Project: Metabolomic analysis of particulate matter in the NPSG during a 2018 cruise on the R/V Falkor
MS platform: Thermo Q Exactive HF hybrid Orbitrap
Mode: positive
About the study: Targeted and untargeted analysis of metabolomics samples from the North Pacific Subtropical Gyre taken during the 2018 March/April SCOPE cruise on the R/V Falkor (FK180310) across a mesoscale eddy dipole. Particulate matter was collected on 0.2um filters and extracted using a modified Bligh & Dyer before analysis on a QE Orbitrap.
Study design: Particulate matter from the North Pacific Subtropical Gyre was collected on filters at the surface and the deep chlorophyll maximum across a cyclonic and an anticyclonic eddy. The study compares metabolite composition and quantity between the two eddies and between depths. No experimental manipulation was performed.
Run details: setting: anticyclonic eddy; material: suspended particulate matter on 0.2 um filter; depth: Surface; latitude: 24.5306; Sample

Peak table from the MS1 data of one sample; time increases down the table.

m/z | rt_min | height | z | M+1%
780.837 | 20.37 | 1.3e5 | - | -
171.099 | 20.37 | 1.0e5 | - | -
532.814 | 20.38 | 2.8e5 | - | -
719.302 | 20.38 | 1.2e5 | - | -
80.050 | 20.40 | 9.1e4 | - | -
98.072 | 20.41 | 1.3e5 | - | -
706.779 | 20.41 | 1.3e5 | - | -
334.898 | 20.43 | 1.8e5 | - | -
692.751 | 20.43 | 1.1e5 | - | -
166.046 | 20.43 | 1.1e5 | - | -
805.757 | 20.44 | 1.8e5 | - | -
139.076 | 20.44 | 1.3e5 | - | -
540.348 | 20.44 | 1.3e5 | - | -
798.750 | 20.44 | 1.2e5 | - | -
292.883 | 20.46 | 2.3e5 | - | -
602.849 | 20.46 | 1.7e5 | - | -
532.835 | 20.46 | 1.3e5 | - | -
731.763 | 20.46 | 1.2e5 | - | -
714.768 | 20.47 | 2.1e5 | - | -
560.358 | 20.47 | 1.6e5 | - | -
613.841 | 20.47 | 1.6e5 | - | -
876.277 | 20.47 | 1.5e5 | - | -
773.755 | 20.47 | 1.3e5 | - | -
251.895 | 20.47 | 1.3e5 | - | -
209.942 | 20.47 | 1.1e5 | - | -
129.062 | 20.48 | 2.2e5 | - | -
234.077 | 20.48 | 1.5e5 | - | -
338.342 | 20.48 | 1.5e5 | - | -
160.901 | 20.48 | 1.4e5 | - | -
740.817 | 20.48 | 1.2e5 | - | -
84.056 | 20.48 | 9.8e4 | - | -
827.738 | 20.50 | 1.2e5 | - | -
842.709 | 20.50 | 1.1e5 | - | -
306.858 | 20.50 | 9.2e4 | - | -
622.797 | 20.51 | 1.8e5 | - | -
413.874 | 20.51 | 1.3e5 | - | -
142.967 | 20.51 | 1.3e5 | - | -
586.785 | 20.53 | 2.2e5 | - | -
635.322 | 20.53 | 1.3e5 | - | -
695.788 | 20.53 | 1.3e5 | - | -
329.157 | 20.53 | 1.0e5 | - | -
531.835 | 20.54 | 1.9e5 | - | -
290.910 | 20.54 | 1.4e5 | - | -
527.824 | 20.54 | 1.3e5 | - | -
730.294 | 20.54 | 1.3e5 | - | -
80.954 | 20.54 | 1.3e5 | - | -
790.824 | 20.54 | 1.2e5 | - | -
589.825 | 20.56 | 2.7e5 | - | -
600.816 | 20.56 | 2.2e5 | - | -
128.847 | 20.56 | 2.0e5 | - | -
514.834 | 20.56 | 1.4e5 | - | -
332.869 | 20.56 | 9.7e4 | - | -
145.931 | 20.56 | 9.1e4 | - | -
780.713 | 20.57 | 1.9e5 | - | -
802.819 | 20.57 | 1.8e5 | - | -
810.771 | 20.57 | 1.6e5 | - | -
529.356 | 20.57 | 1.3e5 | - | -
638.778 | 20.57 | 1.3e5 | - | -
98.072 | 20.57 | 1.1e5 | - | -
475.875 | 20.57 | 9.8e4 | - | -
315.907 | 20.59 | 1.6e5 | - | -
803.286 | 20.59 | 1.6e5 | - | -
211.094 | 20.59 | 1.3e5 | - | -
865.787 | 20.60 | 1.8e5 | - | -
780.837 | 20.60 | 1.3e5 | - | -
779.770 | 20.60 | 1.1e5 | - | -
547.833 | 20.62 | 2.7e5 | - | -
128.876 | 20.62 | 1.9e5 | - | -
717.771 | 20.62 | 1.8e5 | - | -
624.832 | 20.62 | 1.4e5 | - | -
90.526 | 20.65 | 2.1e5 | - | -
611.805 | 20.65 | 1.8e5 | - | -
664.788 | 20.66 | 2.1e5 | - | -
646.311 | 20.66 | 1.5e5 | - | -
458.875 | 20.66 | 1.4e5 | - | -
740.818 | 20.66 | 1.4e5 | - | -
783.778 | 20.66 | 1.3e5 | - | -
233.991 | 20.66 | 1.2e5 | - | -
352.876 | 20.66 | 1.1e5 | - | -
594.832 | 20.68 | 2.6e5 | - | -
358.854 | 20.68 | 2.1e5 | - | -
333.902 | 20.68 | 1.6e5 | - | -
633.784 | 20.69 | 2.0e5 | - | -
122.547 | 20.69 | 1.2e5 | - | -
542.817 | 20.69 | 1.1e5 | - | -
111.040 | 20.71 | 2.5e5 | - | -
578.833 | 20.71 | 2.5e5 | - | -
719.304 | 20.71 | 2.2e5 | - | -
635.323 | 20.71 | 1.8e5 | - | -
798.749 | 20.71 | 1.5e5 | - | -
721.778 | 20.71 | 1.4e5 | - | -
726.790 | 20.72 | 2.2e5 | - | -
822.747 | 20.72 | 1.3e5 | - | -
273.738 | 20.72 | 1.0e5 | - | -
253.105 | 20.73 | 1.9e5 | - | -
425.853 | 20.73 | 1.5e5 | - | -
83.038 | 20.73 | 1.5e5 | - | -
613.840 | 20.75 | 1.8e5 | - | -
866.724 | 20.78 | 2.0e5 | - | -
94.930 | 20.78 | 1.5e5 | - | -
398.847 | 20.78 | 1.5e5 | - | -
292.883 | 20.79 | 1.7e5 | - | -
814.277 | 20.79 | 1.5e5 | - | -
842.709 | 20.79 | 1.1e5 | - | -
874.805 | 20.81 | 2.0e5 | - | -
560.859 | 20.81 | 1.6e5 | - | -
80.954 | 20.81 | 1.6e5 | - | -
852.762 | 20.81 | 1.4e5 | - | -
553.312 | 20.82 | 1.8e5 | - | -
740.817 | 20.82 | 1.7e5 | - | -
700.798 | 20.82 | 1.6e5 | - | -
234.077 | 20.82 | 1.3e5 | - | -
315.907 | 20.84 | 2.0e5 | - | -
622.797 | 20.84 | 1.8e5 | - | -
895.785 | 20.84 | 1.8e5 | - | -
128.847 | 20.84 | 1.7e5 | - | -
161.999 | 20.84 | 1.7e5 | - | -
209.942 | 20.84 | 1.4e5 | - | -
124.087 | 20.84 | 9.8e4 | - | -
604.320 | 20.85 | 2.2e5 | - | -
600.815 | 20.85 | 1.9e5 | - | -
532.834 | 20.85 | 1.8e5 | - | -
103.051 | 20.85 | 1.3e5 | - | -
291.887 | 20.85 | 1.2e5 | - | -
799.780 | 20.87 | 2.0e5 | - | -
443.904 | 20.87 | 1.7e5 | - | -
248.931 | 20.88 | 2.6e5 | - | -
549.805 | 20.88 | 2.1e5 | - | -
657.303 | 20.88 | 1.9e5 | - | -
128.817 | 20.88 | 1.5e5 | - | -
124.044 | 20.88 | 1.5e5 | - | -
838.231 | 20.88 | 1.3e5 | - | -
795.739 | 20.90 | 2.5e5 | - | -
790.823 | 20.90 | 2.4e5 | - | -
802.819 | 20.90 | 2.4e5 | - | -
582.840 | 20.90 | 2.2e5 | - | -
863.815 | 20.90 | 1.8e5 | - | -
750.804 | 20.90 | 1.7e5 | - | -
832.814 | 20.90 | 1.4e5 | - | -
719.802 | 20.90 | 1.2e5 | - | -
560.859 | 20.93 | 1.8e5 | - | -
578.834 | 20.93 | 1.6e5 | - | -
142.967 | 20.93 | 1.5e5 | - | -
572.820 | 20.94 | 3.0e5 | - | -
736.747 | 20.94 | 2.0e5 | - | -
83.536 | 20.94 | 1.2e5 | - | -
773.756 | 20.95 | 3.0e5 | - | -
865.786 | 20.95 | 2.2e5 | - | -
128.877 | 20.95 | 2.1e5 | - | -
475.874 | 20.95 | 1.4e5 | - | -
688.303 | 20.97 | 2.5e5 | - | -
382.867 | 20.97 | 1.3e5 | - | -
684.798 | 20.98 | 2.8e5 | - | -
275.940 | 20.98 | 2.7e5 | - | -
706.841 | 20.98 | 2.6e5 | - | -
510.852 | 20.98 | 2.5e5 | - | -
845.277 | 20.98 | 2.4e5 | - | -
567.843 | 20.98 | 2.2e5 | - | -
358.854 | 20.98 | 1.6e5 | - | -
591.859 | 21.00 | 2.3e5 | - | -
613.840 | 21.00 | 2.2e5 | - | -
765.742 | 21.00 | 2.1e5 | - | -
740.817 | 21.00 | 1.7e5 | - | -
454.843 | 21.00 | 1.5e5 | - | -
413.874 | 21.00 | 1.5e5 | - | -
74.061 | 21.00 | 1.1e5 | - | -
656.834 | 21.01 | 2.9e5 | - | -
647.782 | 21.01 | 2.7e5 | - | -
753.747 | 21.01 | 2.5e5 | - | -
80.954 | 21.01 | 1.4e5 | - | -
129.031 | 21.03 | 2.5e5 | - | -
635.322 | 21.03 | 2.5e5 | - | -
895.785 | 21.03 | 1.9e5 | - | -
678.815 | 21.04 | 2.5e5 | - | -
624.830 | 21.04 | 2.3e5 | - | -
514.834 | 21.04 | 2.2e5 | - | -
839.800 | 21.04 | 2.1e5 | - | -
710.285 | 21.04 | 1.4e5 | - | -
102.975 | 21.06 | 2.8e5 | - | -
560.358 | 21.06 | 2.4e5 | - | -
668.294 | 21.06 | 1.7e5 | - | -
124.044 | 21.06 | 1.3e5 | - | -
748.833 | 21.07 | 2.5e5 | - | -
863.816 | 21.07 | 2.2e5 | - | -
767.809 | 21.07 | 1.7e5 | - | -
877.748 | 21.09 | 2.8e5 | - | -
113.108 | 21.09 | 2.3e5 | - | -
537.874 | 21.09 | 1.9e5 | - | -
781.804 | 21.10 | 2.8e5 | - | -
571.348 | 21.10 | 2.6e5 | - | -
509.348 | 21.10 | 2.1e5 | - | -
730.294 | 21.10 | 1.8e5 | - | -
231.116 | 21.10 | 1.1e5 | - | -
790.824 | 21.12 | 2.4e5 | - | -
128.845 | 21.12 | 2.4e5 | - | -
540.348 | 21.12 | 2.3e5 | - | -
653.797 | 21.12 | 1.8e5 | - | -
386.888 | 21.12 | 1.6e5 | - | -
551.339 | 21.12 | 1.4e5 | - | -
638.798 | 21.13 | 1.8e5 | - | -
124.087 | 21.13 | 1.4e5 | - | -
624.330 | 21.15 | 2.7e5 | - | -
64.987 | 21.15 | 2.4e5 | - | -
196.941 | 21.16 | 2.2e5 | - | -
542.320 | 21.16 | 2.1e5 | - | -
90.526 | 21.16 | 1.9e5 | - | -
622.858 | 21.16 | 1.5e5 | - | -
646.811 | 21.16 | 1.3e5 | - | -
236.072 | 21.17 | 2.8e5 | - | -
845.278 | 21.19 | 2.7e5 | - | -
359.922 | 21.19 | 2.7e5 | - | -
719.304 | 21.19 | 2.4e5 | - | -
750.804 | 21.19 | 2.3e5 | - | -
852.763 | 21.19 | 1.9e5 | - | -
782.737 | 21.19 | 1.9e5 | - | -
675.780 | 21.19 | 1.6e5 | - | -
731.761 | 21.20 | 2.7e5 | - | -
145.980 | 21.20 | 2.6e5 | - | -
657.303 | 21.20 | 2.2e5 | - | -
772.286 | 21.20 | 2.0e5 | - | -
544.829 | 21.20 | 1.4e5 | - | -
699.295 | 21.20 | 1.4e5 | - | -
142.967 | 21.22 | 1.9e5 | - | -
128.817 | 21.22 | 1.6e5 | - | -
717.772 | 21.23 | 1.7e5 | - | -
253.932 | 21.23 | 1.4e5 | - | -
74.061 | 21.23 | 1.1e5 | - | -
664.850 | 21.25 | 2.5e5 | - | -
814.277 | 21.25 | 2.0e5 | - | -
560.859 | 21.25 | 1.9e5 | - | -
859.713 | 21.25 | 1.6e5 | - | -
737.780 | 21.25 | 1.6e5 | - | -
881.790 | 21.25 | 1.3e5 | - | -
558.824 | 21.25 | 1.3e5 | - | -
129.062 | 21.26 | 2.9e5 | - | -
114.559 | 21.26 | 2.2e5 | - | -
779.771 | 21.28 | 1.6e5 | - | -
438.865 | 21.28 | 1.6e5 | - | -
784.744 | 21.29 | 2.7e5 | - | -
600.816 | 21.29 | 2.5e5 | - | -
542.321 | 21.29 | 2.3e5 | - | -
857.738 | 21.29 | 2.1e5 | - | -
827.740 | 21.29 | 2.0e5 | - | -
254.932 | 21.29 | 1.8e5 | - | -
463.900 | 21.29 | 1.7e5 | - | -
401.899 | 21.29 | 1.7e5 | - | -
719.803 | 21.29 | 1.3e5 | - | -
227.314 | 21.31 | 2.7e5 | - | -
186.957 | 21.31 | 2.3e5 | - | -
594.833 | 21.31 | 2.1e5 | - | -
834.787 | 21.31 | 2.1e5 | - | -
413.874 | 21.31 | 1.8e5 | - | -
616.816 | 21.31 | 1.8e5 | - | -
237.110 | 21.31 | 1.6e5 | - | -
506.874 | 21.31 | 1.6e5 | - | -
741.287 | 21.31 | 1.4e5 | - | -
593.807 | 21.32 | 2.6e5 | - | -
582.339 | 21.32 | 2.6e5 | - | -
803.286 | 21.32 | 2.3e5 | - | -
832.815 | 21.32 | 2.2e5 | - | -
700.799 | 21.32 | 1.9e5 | - | -
209.942 | 21.32 | 1.8e5 | - | -
678.816 | 21.32 | 1.7e5 | - | -
721.778 | 21.34 | 2.9e5 | - | -
780.714 | 21.34 | 2.1e5 | - | -
613.780 | 21.34 | 2.1e5 | - | -
622.798 | 21.35 | 2.9e5 | - | -
664.789 | 21.35 | 2.9e5 | - | -
458.875 | 21.35 | 2.5e5 | - | -
613.840 | 21.35 | 2.4e5 | - | -
593.331 | 21.35 | 2.2e5 | - | -
586.785 | 21.35 | 2.0e5 | - | -
706.779 | 21.35 | 1.6e5 | - | -
447.348 | 21.35 | 1.5e5 | - | -
443.904 | 21.35 | 1.4e5 | - | -
562.327 | 21.35 | 1.4e5 | - | -
809.799 | 21.35 | 1.3e5 | - | -
750.305 | 21.37 | 3.0e5 | 2 | 82
866.723 | 21.37 | 2.3e5 | - | -
547.834 | 21.37 | 2.3e5 | - | -
646.312 | 21.37 | 2.2e5 | - | -
883.761 | 21.37 | 1.6e5 | - | -
360.923 | 21.37 | 1.4e5 | - | -
874.305 | 21.38 | 2.7e5 | - | -
604.319 | 21.38 | 2.4e5 | - | -
767.310 | 21.38 | 2.0e5 | - | -
820.290 | 21.38 | 1.6e5 | - | -
633.779 | 21.38 | 1.6e5 | - | -
425.853 | 21.38 | 1.3e5 | - | -
747.300 | 21.39 | 2.3e5 | - | -
731.764 | 21.39 | 2.2e5 | - | -
358.854 | 21.39 | 2.1e5 | - | -
455.846 | 21.39 | 1.8e5 | - | -
210.943 | 21.39 | 1.8e5 | - | -
266.929 | 21.39 | 1.7e5 | - | -
128.817 | 21.39 | 1.4e5 | - | -
124.044 | 21.39 | 1.4e5 | - | -
122.970 | 21.41 | 1.8e5 | - | -
814.277 | 21.41 | 1.7e5 | - | -
505.841 | 21.41 | 1.4e5 | - | -
694.317 | 21.41 | 1.2e5 | - | -
290.910 | 21.42 | 1.7e5 | - | -
759.763 | 21.42 | 1.7e5 | - | -
92.037 | 21.42 | 1.6e5 | - | -
767.808 | 21.42 | 1.5e5 | - | -
442.862 | 21.42 | 1.5e5 | - | -
715.798 | 21.44 | 2.9e5 | - | -
714.768 | 21.44 | 2.9e5 | - | -
895.786 | 21.44 | 2.7e5 | - | -
797.809 | 21.44 | 2.4e5 | - | -
572.806 | 21.44 | 2.1e5 | - | -
725.819 | 21.44 | 2.0e5 | - | -
805.760 | 21.44 | 2.0e5 | - | -
537.875 | 21.44 | 1.9e5 | - | -
820.731 | 21.44 | 1.9e5 | - | -
660.780 | 21.44 | 1.6e5 | - | -
103.051 | 21.44 | 1.6e5 | - | -
90.526 | 21.44 | 1.6e5 | - | -
677.313 | 21.44 | 1.5e5 | - | -
753.746 | 21.44 | 1.5e5 | - | -
544.829 | 21.44 | 1.4e5 | - | -
567.844 | 21.45 | 2.8e5 | - | -
73.533 | 21.45 | 2.5e5 | - | -
768.780 | 21.45 | 2.4e5 | - | -
578.833 | 21.45 | 2.3e5 | - | -
80.954 | 21.45 | 2.0e5 | - | -
136.950 | 21.45 | 2.0e5 | - | -
272.970 | 21.45 | 2.0e5 | - | -
809.301 | 21.45 | 1.9e5 | - | -
569.815 | 21.45 | 1.8e5 | - | -
801.752 | 21.45 | 1.7e5 | - | -
145.931 | 21.45 | 1.7e5 | - | -
123.007 | 21.45 | 1.6e5 | - | -
790.761 | 21.45 | 1.5e5 | - | -
549.367 | 21.45 | 1.3e5 | - | -
213.939 | 21.47 | 2.0e5 | - | -
166.065 | 21.47 | 1.9e5 | - | -
306.858 | 21.47 | 1.8e5 | - | -
266.866 | 21.47 | 1.7e5 | - | -
780.837 | 21.47 | 1.5e5 | - | -
821.761 | 21.47 | 1.4e5 | - | -
186.918 | 21.47 | 1.4e5 | - | -
810.771 | 21.48 | 2.7e5 | - | -
839.800 | 21.48 | 2.6e5 | - | -
736.749 | 21.48 | 2.5e5 | - | -
726.789 | 21.48 | 2.5e5 | - | -
776.766 | 21.48 | 2.3e5 | - | -
398.847 | 21.48 | 1.9e5 | - | -
838.767 | 21.50 | 2.7e5 | - | -
611.806 | 21.50 | 2.3e5 | - | -
736.309 | 21.50 | 2.1e5 | - | -
96.958 | 21.50 | 2.0e5 | - | -
758.729 | 21.50 | 1.8e5 | - | -
686.768 | 21.50 | 1.8e5 | - | -
73.066 | 21.50 | 1.4e5 | - | -
412.823 | 21.50 | 1.4e5 | - | -
99.080 | 21.57 | 2.6e5 | - | -
